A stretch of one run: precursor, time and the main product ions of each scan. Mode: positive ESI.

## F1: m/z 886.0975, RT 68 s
mzs: [149.0347,265.0806,266.0829,644.0122,645.0019]
intensities: [9,100,13,22,4]

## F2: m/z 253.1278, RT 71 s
mzs: [110.0251,110.0744,113.0805,114.1016,120.0867,132.0895,137.0612,139.0905,155.0902,168.9632,170.0603,178.1419,183.0954,195.0790,195.1155,198.9310,200.9313,206.9885,216.9431,234.9516,235.9536,236.9520]
intensities: [7,15,7,7,8,6,16,12,6,7,13,6,7,9,19,8,7,6,18,100,19,16]

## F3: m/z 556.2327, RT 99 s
mzs: [93.0441,106.0504,110.0751,111.0767,129.0683,156.0757,167.0958,168.0737,179.1249,195.0888,196.0839,227.1104,233.0766,246.1025,260.1272,310.1122,425.1383,426.1429,443.1405,456.3881,490.1621,538.2314]
intensities: [6,8,100,8,7,7,25,6,6,60,8,7,6,7,6,28,17,8,8,6,6,14]

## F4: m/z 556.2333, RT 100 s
mzs: [110.0750,138.0671,150.0662,167.0949,195.0875,196.0892,201.1238,216.0941,244.1643,288.0811,292.1021,310.1108,311.1154,401.1544,409.7645,425.0924,425.1416,426.1400,443.1537,444.1450,538.2263,556.2336]
intensities: [100,9,8,29,51,9,5,5,5,11,19,25,9,5,5,6,14,4,10,5,9,42]

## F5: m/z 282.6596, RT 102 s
mzs: [84.0873,91.0582,101.0789,103.0575,110.0761,120.0836,121.0849,129.1074,130.0888,135.0877,136.0814,165.1010,167.1094,170.9756,191.1154,222.1324,239.1089,239.1538,241.1307,257.1579,258.1445,281.1354]
intensities: [18,10,9,14,14,100,19,15,22,7,17,11,7,7,19,7,8,8,9,22,25,16]

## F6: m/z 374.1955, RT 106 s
mzs: [84.0842,86.1013,117.0694,129.1063,130.0882,145.0648,147.1167,185.1669,186.1714,187.0681,209.0961,213.1578,215.1395,217.0820,226.1186,244.1287,245.0781,245.1103,262.1392,274.1020,302.0934,355.8863]
intensities: [18,38,19,70,35,32,46,72,16,20,19,26,27,18,23,22,16,20,100,38,17,12]

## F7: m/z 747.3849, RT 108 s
mzs: [135.0065,147.1103,163.0734,185.1636,199.0918,244.1309,262.1378,274.1026,284.1265,373.1656,389.1359,444.0112,448.1991,449.1982,458.2636,486.2608,535.2362,558.1332,585.2205,630.3117,640.1338,747.3847]
intensities: [5,7,6,6,6,8,12,6,6,8,18,7,11,8,7,7,14,6,6,7,6,100]

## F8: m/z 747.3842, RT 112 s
mzs: [129.1035,147.1141,185.1700,201.1216,213.1655,258.1525,262.1374,300.1937,373.1752,389.1288,391.1828,430.1951,448.2052,500.2050,502.2134,517.2252,535.2327,536.2372,601.2697,619.2983,648.3201,747.3867]
intensities: [5,3,7,3,8,3,20,5,4,8,6,4,13,3,3,7,26,7,6,3,7,100]

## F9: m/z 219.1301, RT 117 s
mzs: [82.0538,83.0623,84.9667,89.0663,93.0481,95.0657,103.0639,110.0753,111.0816,140.0067,147.1173,149.0390,152.9603,155.1236,156.0799,162.1043,177.1078,195.0469,197.0980,203.0936,207.0468,207.0753]
intensities: [5,14,11,5,10,11,11,100,11,5,6,5,6,5,42,9,5,5,5,5,5,6]

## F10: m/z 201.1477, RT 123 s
mzs: [84.0832,86.1027,95.0644,95.0900,110.0274,112.0927,116.0753,130.1006,138.9653,140.0788,156.1100,158.0944,158.9703,174.9868,175.1209,175.9738,176.1262,176.9842,183.1504,188.9757,190.9743,194.9860]
intensities: [15,47,8,11,10,14,39,18,11,8,10,23,11,44,100,9,8,39,22,8,9,9]

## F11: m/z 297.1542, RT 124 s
mzs: [84.0503,102.0571,112.0916,119.0525,127.0893,129.0714,129.1035,136.0784,138.0698,147.0445,147.1158,155.0848,159.0820,175.1199,185.1049,192.1031,197.1077,204.1362,233.1321,244.0919,261.1191,286.1244]
intensities: [11,11,11,12,12,12,11,100,11,12,13,15,12,13,24,12,11,25,12,12,20,12]

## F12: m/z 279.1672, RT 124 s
mzs: [84.0510,85.0429,86.1031,103.0581,110.0737,116.0787,120.0841,121.0884,128.1102,129.1059,130.0686,130.1075,136.0780,147.1144,158.0932,164.1131,177.1058,178.1133,183.1114,185.1718,187.1086,195.0844]
intensities: [12,5,6,8,15,5,100,11,4,46,8,5,9,4,6,4,27,6,6,4,34,4]

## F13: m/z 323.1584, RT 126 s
mzs: [84.0865,102.0957,129.1041,133.0542,146.0623,161.0476,162.0557,176.0690,178.0515,186.0552,204.0648,205.0743]
intensities: [6,100,5,5,5,11,35,6,10,9,16,10]

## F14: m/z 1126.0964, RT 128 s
mzs: [146.0642,188.0719,189.0746,205.0977,206.1014,922.0052]
intensities: [5,64,11,100,11,14]

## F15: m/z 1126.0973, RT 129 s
mzs: [188.0716,189.0760,205.0974,206.1010,922.0060,923.0197]
intensities: [81,7,100,11,13,4]

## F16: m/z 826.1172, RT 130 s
mzs: [188.0713,189.0740,205.0980,206.0996,227.0786,622.0306,623.0283]
intensities: [67,6,31,5,6,100,13]

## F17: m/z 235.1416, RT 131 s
mzs: [82.9875,83.0660,86.1020,93.0446,95.0620,99.0620,110.0275,110.0748,111.0801,116.0771,120.0799,132.0803,148.1115,152.0802,156.0792,157.0801,166.1537,188.9286,195.0869,195.9977,197.1095,209.1263]
intensities: [4,4,11,5,5,4,5,100,9,5,8,5,4,10,54,14,7,5,5,5,6,5]

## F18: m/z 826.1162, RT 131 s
mzs: [188.0717,189.0770,205.0974,206.0986,227.0836,622.0274,623.0305]
intensities: [52,7,35,4,6,100,14]

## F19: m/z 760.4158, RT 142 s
mzs: [138.0586,155.0845,201.0871,214.1611,218.1191,224.1355,226.1184,258.1099,260.2000,329.1440,371.2309,373.1720,384.1138,388.2583,390.1983,430.1910,484.2093,501.2288,502.2347,588.3429,614.3060,760.4181]
intensities: [4,4,4,4,6,4,10,6,6,12,6,13,4,12,9,6,6,8,4,4,5,100]

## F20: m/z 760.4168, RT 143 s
mzs: [145.0520,201.0890,215.0921,226.1186,244.1284,258.1085,259.0927,260.1973,261.1442,329.1503,345.1765,355.1600,371.2325,373.1671,384.1041,388.2527,390.1954,501.2234,517.3024,597.3026,614.3234,760.4178]
intensities: [3,6,3,3,4,5,3,5,4,6,3,3,4,5,4,5,6,10,6,3,6,100]

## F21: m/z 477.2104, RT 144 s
mzs: [102.0600,104.0565,116.0751,129.1073,130.0881,146.0660,158.0936,172.0729,173.0939,174.0611,175.1189,183.1125,200.1410,217.0829,226.1154,227.1000,228.1352,229.1236,269.1237,287.1361,474.3060,477.2090]
intensities: [51,22,33,13,16,23,22,14,13,18,100,19,12,15,14,19,18,12,25,14,13,77]

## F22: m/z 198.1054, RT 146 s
mzs: [83.0662,103.0588,109.0690,110.0751,111.0776,115.0621,117.0620,120.0592,120.0820,130.0670,131.0729,132.0827,142.0672,143.0702,156.0783,156.9639,159.0936,170.0630,171.0632,174.9755,192.0635,194.9892]
intensities: [5,6,10,100,8,13,9,7,19,36,7,22,12,10,19,7,19,45,12,12,6,5]

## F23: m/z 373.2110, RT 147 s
mzs: [86.1028,110.0749,120.0845,129.1058,130.0547,130.0887,142.0917,147.0800,147.1114,159.0802,161.0964,175.1196,185.1674,187.0714,187.1081,195.0810,199.1794,201.1106,201.1272,217.0838,240.1364,288.2017]
intensities: [26,57,16,36,19,20,21,26,20,19,19,37,50,17,100,18,20,19,21,28,28,40]

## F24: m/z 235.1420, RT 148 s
mzs: [83.0662,93.0489,95.0638,110.0745,111.0777,164.1197,166.0616,176.1178,178.1355,220.1091,223.1553]
intensities: [5,8,8,100,9,10,8,6,24,7,11]

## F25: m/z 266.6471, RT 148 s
mzs: [84.0870,99.0600,110.0746,115.0917,129.1059,130.0690,130.0898,132.0844,142.0684,147.1150,158.0617,158.0866,159.0944,160.0969,169.0801,170.0623,171.0660,185.1090,186.1252,187.0890,204.1361,230.1305]
intensities: [18,8,9,12,37,49,27,56,12,17,10,14,100,10,9,55,10,11,11,18,34,9]

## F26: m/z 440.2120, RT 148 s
mzs: [110.0753,120.0820,143.1204,156.0799,171.1155,199.1083,215.1382,217.1181,218.1231,221.1006,227.1042,235.1187,239.1122,249.0958,267.1056,336.1630,355.1646,355.6636,356.1449,378.1401,396.1482,424.1422]
intensities: [71,12,87,14,43,39,19,100,17,17,46,18,18,11,38,15,29,19,50,15,24,19]

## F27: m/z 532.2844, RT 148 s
mzs: [129.1050,130.0685,130.0882,132.0828,143.0843,147.1144,159.0938,160.0966,170.0624,186.1254,187.0890,204.1349,205.1368,216.1349,230.1276,345.1909,373.1838,386.1819,390.2112,391.2158,461.2503,532.2881]
intensities: [16,11,10,6,6,11,100,15,7,13,12,73,7,5,7,6,8,6,35,7,6,27]

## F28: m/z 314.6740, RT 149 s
mzs: [84.0856,102.0609,110.0757,116.0733,120.0827,126.0583,127.0896,129.1072,141.0686,143.1204,147.1197,155.0829,156.0806,157.0999,158.0942,171.1119,175.1199,183.1494,186.1263,189.0891,229.1493,244.1655]
intensities: [40,37,78,39,17,17,34,46,18,57,20,80,26,26,23,23,100,17,30,20,24,21]

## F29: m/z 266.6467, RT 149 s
mzs: [84.0862,99.0602,110.0752,115.0579,115.0906,120.0877,129.1057,130.0685,130.0889,132.0838,144.0834,147.1159,158.0860,159.0931,160.0957,169.0798,170.0617,171.0946,186.1256,187.0891,204.1346,230.1322]
intensities: [27,11,7,10,7,10,35,55,30,62,8,26,11,100,14,8,40,7,8,18,26,7]

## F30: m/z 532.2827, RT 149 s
mzs: [110.0760,129.1053,130.0676,130.0880,136.0786,143.0828,147.1155,159.0935,160.0982,170.0635,186.1245,187.0891,187.1097,201.1235,204.1348,215.1423,230.1190,345.1935,373.1831,390.2138,391.2188,532.2794]
intensities: [15,12,13,10,7,7,14,100,9,9,14,12,9,8,62,9,7,7,12,28,11,16]

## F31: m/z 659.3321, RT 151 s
mzs: [110.0773,126.0938,173.0944,187.1129,187.1451,228.1357,239.1124,243.1326,244.1317,267.1081,285.1568,302.1421,320.1558,356.1946,396.1494,438.1985,473.2405,508.2518,526.2678,544.2720,656.2845,657.2864]
intensities: [23,90,17,25,21,19,17,18,21,60,100,17,40,25,25,19,35,36,24,56,27,25]

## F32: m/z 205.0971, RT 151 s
mzs: [91.0599,93.0513,103.0583,115.0576,116.0648,117.0608,118.0682,119.0651,120.0882,128.0550,130.0678,132.0867,138.1231,142.0688,143.0754,144.0824,145.0892,146.0634,159.0959,160.1021,170.0633,174.9858]
intensities: [51,7,31,85,29,72,100,6,10,9,38,19,6,48,85,15,12,30,8,11,10,16]

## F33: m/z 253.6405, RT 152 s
mzs: [84.0856,86.1024,95.0631,104.0560,110.0752,120.0859,130.0698,132.0861,136.0871,141.1068,143.0831,143.1195,156.0799,156.1140,158.0945,172.1208,175.1212,181.1086,192.0737,196.1422,234.9509,235.1219]
intensities: [22,10,10,19,100,18,12,9,44,11,29,13,33,18,16,22,39,28,18,12,22,11]

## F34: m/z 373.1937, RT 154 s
mzs: [84.0512,86.1012,101.0757,102.0593,110.0757,116.0747,129.0693,155.0837,157.1359,158.0939,173.0936,175.1204,185.1303,201.0886,215.1393,227.1047,243.1327,258.1082,269.1231,286.1511,287.1348,304.1604]
intensities: [12,10,35,49,11,13,27,17,22,17,36,100,15,33,20,13,19,12,33,14,34,60]

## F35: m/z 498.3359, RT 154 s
mzs: [86.1011,110.0742,112.0903,116.0752,120.0840,129.1055,140.0843,158.0974,175.1191,185.0991,199.1805,211.1399,212.1371,227.1747,230.1494,254.1569,255.1445,256.1477,272.1702,273.1747,385.2559,498.3368]
intensities: [18,11,7,7,7,10,25,8,58,11,37,6,11,19,12,6,100,8,67,10,11,98]

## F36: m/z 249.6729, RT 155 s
mzs: [86.1022,110.0760,116.0744,130.1010,140.0853,158.0954,175.1211,176.1230,185.1049,195.1157]
intensities: [22,4,14,10,9,18,100,6,8,5]

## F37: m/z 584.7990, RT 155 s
mzs: [110.0745,147.1146,155.0836,182.1308,183.1107,187.1089,200.1416,210.1251,228.1402,234.1451,252.1334,321.1753,323.2067,330.1324,347.1896,348.1672,365.1921,413.2145,575.7975,576.2946,576.7880,584.8047]
intensities: [91,46,47,39,35,48,87,46,42,71,48,50,56,32,35,72,100,41,71,84,41,81]

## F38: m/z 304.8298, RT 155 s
mzs: [84.0867,102.0591,110.0756,129.1054,130.0895,138.0699,147.1158,159.0784,164.1202,166.0632,173.0946,178.1355,209.1403,220.1085,223.1556,237.1352,238.1378,240.1356,251.1500,258.1448,276.1545,290.1608]
intensities: [18,13,100,35,35,11,24,12,19,56,9,21,25,48,36,87,14,8,41,39,10,9]

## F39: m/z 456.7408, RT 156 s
mzs: [110.0754,129.1054,130.0895,147.1151,164.1201,166.0627,209.1399,220.1085,223.1548,237.1340,238.1364,251.1493,258.1436,276.1539,288.1191,330.1664,347.1902,350.2171,401.2003,407.2062,407.7071,456.7417]
intensities: [43,27,26,35,9,61,36,42,25,100,15,27,21,16,9,12,29,22,10,49,19,28]

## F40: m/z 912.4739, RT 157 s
mzs: [110.0749,204.0888,215.1435,223.1150,237.1443,294.1454,318.1293,366.1413,454.2260,456.7498,463.2334,487.1769,510.2094,563.2676,566.2945,585.3243,632.3744,637.3389,676.3564,766.3821,894.4802,912.4790]
intensities: [2,2,3,4,2,2,2,2,2,2,2,2,2,5,4,2,2,2,5,4,2,100]

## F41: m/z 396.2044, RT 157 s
mzs: [110.0753,113.0746,120.0844,121.0871,131.0842,141.0699,159.0792,199.0886,221.1297,227.0820,237.1231,238.1268,260.1400,288.1332,298.1007]
intensities: [5,8,100,11,11,8,6,7,9,5,35,5,11,8,4]

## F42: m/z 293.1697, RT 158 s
mzs: [86.1022,110.0751,112.0906,120.0851,129.1049,136.0784,157.1101,165.0556,166.0885,169.1370,175.1205,182.0807,196.1470,211.1560,212.1594,215.1380,228.1824,230.1182,248.1284,255.1939,256.1786,282.1936]
intensities: [44,70,57,78,23,55,62,29,43,58,23,32,21,99,19,20,100,45,22,26,45,30]

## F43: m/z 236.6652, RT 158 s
mzs: [84.0874,86.1003,87.1065,110.0746,112.0904,115.0934,116.0747,118.0677,120.0864,125.0717,129.1047,130.0903,132.0868,147.1164,156.0802,156.1179,157.1356,158.0952,175.1218,176.1235,178.1340,234.9455]
intensities: [46,37,14,41,14,6,25,7,15,6,14,39,7,23,13,9,8,33,100,11,13,6]

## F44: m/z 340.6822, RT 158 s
mzs: [84.0858,86.1019,110.0760,120.0845,129.1065,130.0914,144.0833,147.1162,157.1372,162.0936,171.1150,173.0941,175.1168,181.0999,185.0934,199.1082,207.1142,208.1191,227.1024,230.1505,235.1121,248.1602]
intensities: [8,5,12,54,23,15,20,20,9,29,11,6,20,14,8,16,100,12,7,12,6,27]

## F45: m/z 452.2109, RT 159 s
mzs: [110.0748,120.0822,129.1042,136.0785,143.0837,145.0638,152.0616,173.0579,175.0770,175.1211,187.1096,189.0901,197.1300,213.1230,215.1369,223.1532,243.1317,249.1572,300.1201,302.1015,373.2108,390.2420]
intensities: [24,22,28,100,18,13,15,17,14,22,15,14,15,20,18,16,15,17,13,13,14,12]

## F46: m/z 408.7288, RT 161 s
mzs: [86.1021,101.0754,102.0602,110.0761,120.0845,129.0686,129.1036,136.0762,143.1206,175.1211,184.1100,185.0945,197.1297,198.1298,215.1392,216.1433,225.1226,257.1614,266.1133,274.1864,345.2230,346.2255]
intensities: [12,19,16,9,13,15,11,8,9,71,8,13,100,9,100,13,20,21,8,23,42,10]

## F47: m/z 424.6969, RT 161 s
mzs: [84.0852,102.0606,110.0776,120.0857,129.0693,129.1051,136.0779,156.0780,158.0952,173.1308,175.1209,187.1050,191.1203,195.0876,199.0692,201.1281,215.1380,219.1112,255.1443,341.1562,343.2050,375.1960]
intensities: [17,12,26,100,11,39,28,14,16,16,19,16,24,11,12,13,38,12,28,13,18,12]

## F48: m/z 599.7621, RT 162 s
mzs: [129.1046,136.0781,175.0737,187.1080,203.0620,213.1257,215.1386,217.1180,230.1145,234.1500,235.1420,295.1295,320.1347,338.1291,348.1208,349.1241,359.1584,366.1302,367.1306,407.2275,465.1959,479.2682]
intensities: [20,100,15,15,25,9,18,14,9,12,9,19,10,12,44,9,10,53,21,20,9,9]

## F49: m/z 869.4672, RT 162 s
mzs: [215.1442,231.0993,244.1664,245.1866,246.1914,302.1317,325.1887,341.1771,358.2076,396.2190,409.2056,486.2251,568.3391,569.3581,582.2969,626.3126,627.3190,639.3844,866.3499,866.4628,867.4256,869.4764]
intensities: [3,3,2,4,4,6,9,2,4,3,2,2,8,3,2,4,4,6,2,2,2,100]

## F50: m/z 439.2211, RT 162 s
mzs: [110.0753,143.1202,156.0805,162.1047,171.1144,199.1091,215.1396,216.1415,221.1039,227.1033,235.1183,239.1139,249.0994,267.1082,334.1855,352.1957,354.1709,354.6719,356.1434,378.1401,396.1496,424.1442]
intensities: [38,48,10,7,24,18,100,12,14,20,6,9,9,29,8,15,68,22,31,13,25,26]

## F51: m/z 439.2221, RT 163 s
mzs: [110.0754,143.1211,156.0796,162.1044,171.1145,199.1081,215.1393,216.1413,221.1031,227.1031,239.1145,249.0990,267.1071,331.1685,334.1831,352.1958,354.1706,354.6723,356.1434,378.1394,396.1514,424.1428]
intensities: [51,72,9,6,31,21,100,12,17,25,11,9,32,7,10,18,63,23,35,16,30,28]

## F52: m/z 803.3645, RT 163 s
mzs: [195.0897,252.1075,337.1969,365.1920,366.1956,380.1673,422.2132,423.2118,465.2555,466.2610,493.2488,494.2559,509.2104,576.2368,622.2902,623.2985,633.2618,690.2875,785.3564,800.4224,801.4368,803.3677]
intensities: [4,4,14,22,7,3,12,3,4,3,22,5,5,6,21,6,5,4,4,3,4,100]

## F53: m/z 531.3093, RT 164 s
mzs: [86.1014,126.0941,129.1042,130.0534,147.0782,148.0822,173.1297,175.1192,183.1134,185.1293,187.1089,187.1437,197.1266,201.0876,201.1240,213.0866,215.1392,218.1140,219.1155,296.1949,297.1956,314.2091]
intensities: [34,11,11,25,93,13,48,12,70,10,14,32,16,50,94,12,23,100,11,70,13,13]

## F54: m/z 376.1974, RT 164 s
mzs: [116.0745,120.0846,129.1049,130.0892,131.0854,136.0782,143.1209,147.1158,159.0795,171.1149,175.1197,181.0993,199.1094,204.1358,207.1138,217.1336,230.1494,248.1606,249.1643,282.1447,349.2069,359.1898]
intensities: [11,100,33,22,14,28,10,31,10,20,13,23,17,11,45,13,19,64,9,22,27,11]

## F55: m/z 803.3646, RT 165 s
mzs: [129.1054,213.0850,221.0952,226.1188,244.1311,344.1286,355.1552,356.1629,365.1879,373.1743,422.2173,433.1731,434.1750,470.2232,493.2517,561.2711,585.2531,622.2935,716.2866,717.2924,800.3793,803.3651]
intensities: [100,17,19,38,68,25,21,9,12,32,12,77,18,12,13,12,26,16,9,12,9,43]

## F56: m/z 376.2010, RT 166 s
mzs: [84.0868,120.0846,121.0877,129.1061,130.0895,131.0851,136.0782,147.1157,159.0791,171.1159,175.1136,181.0977,185.0933,199.1091,207.1141,217.1337,230.1500,245.1293,248.1611,282.1449,349.2074,359.1923]
intensities: [6,100,7,27,15,13,8,26,8,16,9,21,6,16,34,6,15,6,46,16,25,8]

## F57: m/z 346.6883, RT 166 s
mzs: [110.0759,115.0914,118.0894,120.0838,129.1061,136.0790,138.0696,147.1159,155.0843,172.1104,175.1199,185.1021,201.1235,219.1350,228.1346,238.1143,258.1422,261.1217,303.1456,304.1489,320.1709,321.1749]
intensities: [9,8,10,9,9,48,11,8,19,8,10,15,11,8,17,8,8,20,100,17,40,10]

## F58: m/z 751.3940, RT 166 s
mzs: [120.0863,171.1144,199.1086,230.1505,248.1611,282.1412,288.1364,289.1382,300.1544,306.1478,318.1650,328.1643,349.2053,359.1980,428.2459,446.2582,447.2589,474.2293,593.3236,733.3959,749.3568,751.3987]
intensities: [11,5,4,6,14,5,9,3,5,4,4,5,4,5,6,59,13,4,7,6,5,100]

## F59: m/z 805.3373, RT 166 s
mzs: [129.1049,130.1045,203.1028,208.0604,215.1402,226.1154,227.1003,229.1523,244.1337,309.1631,310.1834,344.1214,355.1542,371.2370,373.1721,433.1811,470.2231,585.2467,801.4125,802.4404,803.3805,805.3385]
intensities: [47,7,10,8,8,21,9,14,37,9,7,7,11,7,19,33,10,11,12,11,19,100]

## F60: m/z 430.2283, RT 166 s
mzs: [86.1015,110.0756,129.1063,143.1202,147.1155,159.0771,169.1363,173.1299,175.1169,187.1085,197.1308,199.1816,201.1263,203.1060,215.1398,217.1202,229.1156,229.1550,230.1564,234.1457,242.1500,243.1339]
intensities: [33,20,24,32,17,13,17,29,14,22,22,57,22,19,50,32,24,100,18,15,18,16]

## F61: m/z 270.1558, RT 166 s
mzs: [83.0669,84.0874,86.1014,110.0754,115.0890,116.0789,120.0850,129.1052,130.0896,131.0839,136.0781,138.0670,143.1169,147.1162,156.0789,157.0654,175.1171,178.1365,181.1084,209.1065,227.1061,266.1621]
intensities: [7,34,28,100,7,9,37,24,7,13,18,8,7,8,21,7,10,7,13,22,8,12]

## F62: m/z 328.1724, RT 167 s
mzs: [84.0856,86.1017,102.0612,110.0750,120.0846,129.1067,130.0888,147.1162,156.0793,157.0601,157.0847,157.1351,175.0737,175.1200,183.1503,185.0960,201.1213,203.0677,229.1559,251.1499,269.1613,272.1721]
intensities: [8,25,8,68,11,14,11,8,100,6,8,24,6,10,14,7,7,11,12,13,15,6]

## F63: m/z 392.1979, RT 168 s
mzs: [84.0858,103.0592,110.0761,120.0844,121.0880,129.1058,130.0900,142.0899,147.1145,187.1088,195.0879,197.1044,200.1038,208.0723,215.1032,217.0998,225.0982,233.1242,235.1085,246.1806,282.1198,344.1551]
intensities: [6,10,23,100,7,8,11,6,16,35,8,8,5,5,5,6,18,6,7,6,10,5]

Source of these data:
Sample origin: Mus musculus
Acquired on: maXis 4G
Sample: treatment: PLT bile acid gavage; extract: methanol-water (7:3); material: ileum
Dataset: Bile acids gavage experiment
Tags: bile acids, mice
